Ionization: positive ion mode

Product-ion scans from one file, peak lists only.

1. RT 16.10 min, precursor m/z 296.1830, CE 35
m/z: 80.056 89.061 102.070 124.083 132.014 133.089 146.097 155.103 168.052 177.117 199.119 199.131 221.131 221.145 237.117 243.143 243.160 252.148 252.165 273.951 274.160 274.180 278.080 278.099 278.116 278.136 279.150 279.167
height: 12.0 52.8 23.0 14.7 10.5 99.6 10.3 26.3 9.1 75.2 21.7 100.0 59.9 62.2 10.5 26.3 26.2 12.0 11.8 8.2 25.5 26.3 10.3 11.2 20.8 19.5 17.0 13.8

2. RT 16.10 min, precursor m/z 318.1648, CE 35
m/z: 85.029 139.113 145.050 155.070 170.061 221.014 239.027 241.145 261.131 274.023 289.112 295.141 295.886 295.904 299.202 300.089 300.125 301.157
height: 5.2 3.2 8.0 8.9 5.0 12.1 10.8 6.6 92.4 100.0 4.8 19.6 7.2 7.6 5.1 6.3 7.8 9.2

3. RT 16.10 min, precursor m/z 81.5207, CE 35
m/z: 56.966 61.008 70.014
height: 29.9 18.4 100.0

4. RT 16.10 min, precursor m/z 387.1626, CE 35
m/z: 193.124 195.088 195.115 196.109 199.025 212.126 212.139 213.140 217.024 217.037 369.135 369.164 370.139 370.168 371.190 371.210 372.214 372.244
height: 8.2 5.7 6.8 11.5 3.3 39.6 100.0 4.5 4.4 10.0 5.4 10.0 4.6 5.2 8.7 68.5 5.7 10.4

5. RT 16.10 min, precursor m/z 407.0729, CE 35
m/z: 231.105 296.061 296.082 327.101 327.126 349.195 376.013 377.016 377.047 379.125 379.156 389.101 389.135
height: 3.3 3.9 6.9 11.3 20.3 5.2 100.0 14.0 24.1 9.5 17.2 3.1 5.2

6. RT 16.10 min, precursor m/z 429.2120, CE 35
m/z: 177.094 177.131 217.163 235.137 235.160 235.175 236.164 236.178 251.132 253.072 253.090 253.132 253.148 253.169 253.186 254.150 288.080 349.084 349.108 359.039 402.104 402.137 411.145 411.181 411.216 412.142 412.179 412.219
height: 11.8 13.2 5.0 5.0 45.2 100.0 3.9 11.2 4.7 5.7 9.0 12.5 33.1 12.0 26.3 4.4 5.9 4.2 4.5 4.4 6.9 9.5 23.4 59.5 50.8 6.5 10.0 6.4

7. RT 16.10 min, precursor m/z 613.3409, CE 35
m/z: 613.340
height: 100.0

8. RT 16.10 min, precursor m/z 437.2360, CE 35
m/z: 199.021 203.053 259.094 260.128 261.073 261.110 261.147 262.077 262.107 262.144 279.090 298.097 306.039 333.101 348.073 350.066 356.799 356.930 377.091 379.136 389.091 392.064 393.209 395.100 408.108 410.075 419.133 437.236
height: 0.7 0.8 2.1 0.7 16.1 4.8 2.1 0.9 1.9 2.0 1.4 2.0 0.8 1.1 0.9 3.5 0.9 1.1 2.8 0.8 4.0 2.3 1.6 2.7 7.5 1.8 1.3 100.0

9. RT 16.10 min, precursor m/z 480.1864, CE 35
m/z: 203.075 204.078 221.086 304.141 304.163 305.167 379.116 380.119
height: 85.4 6.7 5.3 20.0 100.0 6.8 11.9 3.2

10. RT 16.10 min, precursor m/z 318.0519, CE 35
m/z: 85.029 145.049 159.117 168.102 169.105 170.060 170.108 186.112 187.116 188.118 222.020 239.025 241.144 291.069 299.147 299.201 300.125
height: 3.6 4.8 4.6 100.0 100.0 4.2 6.6 56.2 57.3 5.5 8.9 4.3 4.8 3.4 4.1 4.9 3.3

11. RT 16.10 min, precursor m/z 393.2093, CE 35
m/z: 201.123 216.138 217.047 217.084 217.122 218.042 218.081 218.117 229.118 235.108 246.043 263.103 313.086 314.137 320.831 322.253 337.092 347.067 349.081 358.176 364.082 365.077 374.163 375.060 375.143 375.168 376.187 393.210
height: 38.5 11.0 14.1 57.7 7.5 15.7 8.4 10.3 31.4 79.5 5.7 100.0 7.1 8.3 7.3 7.8 5.0 9.9 12.1 5.4 6.2 6.5 4.9 6.7 7.9 8.5 46.2 92.4

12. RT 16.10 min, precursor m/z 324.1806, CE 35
m/z: 135.083 137.098 163.078 181.079 181.090 182.093 265.096 266.099 266.118
height: 25.0 3.3 7.3 15.7 42.4 3.3 100.0 9.7 19.8
